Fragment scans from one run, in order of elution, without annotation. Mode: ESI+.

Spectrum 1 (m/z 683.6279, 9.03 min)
1) 683.6251  999
2) 59.0639  402
3) 578.5220  168
4) 410.3343  101
5) 409.3321  69
6) 384.3180  66
7) 383.3166  57
8) 577.5167  23
9) 681.4422  18
10) 382.3080  12

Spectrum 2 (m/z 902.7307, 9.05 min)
1) 844.6755  999
2) 902.7348  394
3) 867.7428  151
4) 184.0741  93
5) 717.6694  90
6) 885.7507  88
7) 705.6868  34
8) 687.6805  25
9) 603.5312  23

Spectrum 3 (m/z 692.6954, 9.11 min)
1) 692.6995  999
2) 577.5182  435
3) 59.0624  120
4) 634.6514  15
5) 675.6280  14
6) 266.2833  13
7) 675.4861  12
8) 657.5850  9

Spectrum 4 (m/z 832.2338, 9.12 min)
1) 690.6451  999
2) 691.6495  893
3) 832.2394  270
4) 184.0734  227
5) 689.6423  137
6) 355.0707  55
7) 647.5958  35

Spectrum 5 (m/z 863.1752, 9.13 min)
1) 863.1765  999
2) 852.6489  363
3) 853.6536  321
4) 858.6918  281
5) 184.0724  230
6) 845.6880  229
7) 859.6970  214
8) 844.6900  164
9) 827.7133  113
10) 601.5150  110
11) 689.6381  93
12) 603.5331  91
13) 549.4825  83
14) 563.4606  81
15) 831.7299  68
16) 577.5219  63
17) 591.5070  61
18) 504.3346  59
19) 589.4907  55
20) 804.6804  54
21) 677.6396  53
22) 571.4723  49

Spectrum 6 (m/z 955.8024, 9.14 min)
1) 955.8011  999
2) 897.7065  180
3) 895.6916  135
4) 761.5826  82
5) 59.0632  35
6) 896.7278  26
7) 184.0751  17
8) 836.6296  16
9) 591.4578  15
10) 760.5680  13
11) 894.6796  13
12) 760.6006  13
13) 893.6515  9
14) 728.4901  8
15) 893.6782  8
16) 870.7015  8
17) 834.6046  7
18) 771.0446  6
19) 872.7058  6

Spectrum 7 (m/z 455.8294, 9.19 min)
1) 321.2087  999
2) 455.8303  227
3) 407.3191  179
4) 339.2217  68
5) 163.0154  28
6) 86.0978  24
7) 162.9453  22
8) 124.9997  21

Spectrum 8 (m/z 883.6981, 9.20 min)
1) 872.7065  999
2) 883.6980  152
3) 835.6140  138
4) 184.0736  116
5) 711.6217  75
6) 873.7094  60
7) 689.6428  24

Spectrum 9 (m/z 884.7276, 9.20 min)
1) 873.7111  999
2) 872.7054  611
3) 874.7128  494
4) 184.0735  399
5) 836.6157  129
6) 835.6180  90
7) 712.6282  66
8) 711.6234  63
9) 837.6207  53
10) 185.0759  25
11) 713.6324  23
12) 690.6407  20

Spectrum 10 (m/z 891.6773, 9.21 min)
1) 891.6830  999
2) 856.7431  420
3) 576.5016  129
4) 602.5178  125
5) 574.4889  97
6) 590.4533  78
7) 874.7508  71
8) 504.3416  68
9) 575.4991  54
10) 601.5156  53
11) 872.7102  51
12) 600.5052  45
13) 573.4846  44
14) 707.4993  41
15) 689.6422  38
16) 599.5011  25
17) 578.5143  18
18) 838.7336  18
19) 873.7234  12
20) 604.5316  11
21) 184.0731  11
22) 750.5513  10

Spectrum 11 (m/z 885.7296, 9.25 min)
1) 184.0737  999
2) 874.7137  703
3) 873.7109  571
4) 875.7189  432
5) 872.7077  268
6) 876.7205  136
7) 185.0757  123
8) 836.6217  82
9) 837.6222  80
10) 838.6214  75
11) 504.3468  61
12) 882.8469  53
13) 712.6208  50
14) 713.6297  46

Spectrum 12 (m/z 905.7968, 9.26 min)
1) 847.6943  999
2) 606.4855  115
3) 602.5192  101
4) 184.0743  81
5) 608.4964  77
6) 846.6945  76
7) 870.7592  67
8) 59.0635  63
9) 605.4803  60
10) 888.7618  51
11) 601.5115  48
12) 607.4907  41
13) 576.5040  36
14) 634.5101  34
15) 633.5020  25
16) 575.5042  25
17) 872.7127  20

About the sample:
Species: Mus musculus
Run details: genotype: wild type; material: sciatic nerve; time: 36 weeks of age; treatment: high-fat diet (54% kcal lard); strain: BKS (C57BLKS/J); method: QTOF positive mode
Title: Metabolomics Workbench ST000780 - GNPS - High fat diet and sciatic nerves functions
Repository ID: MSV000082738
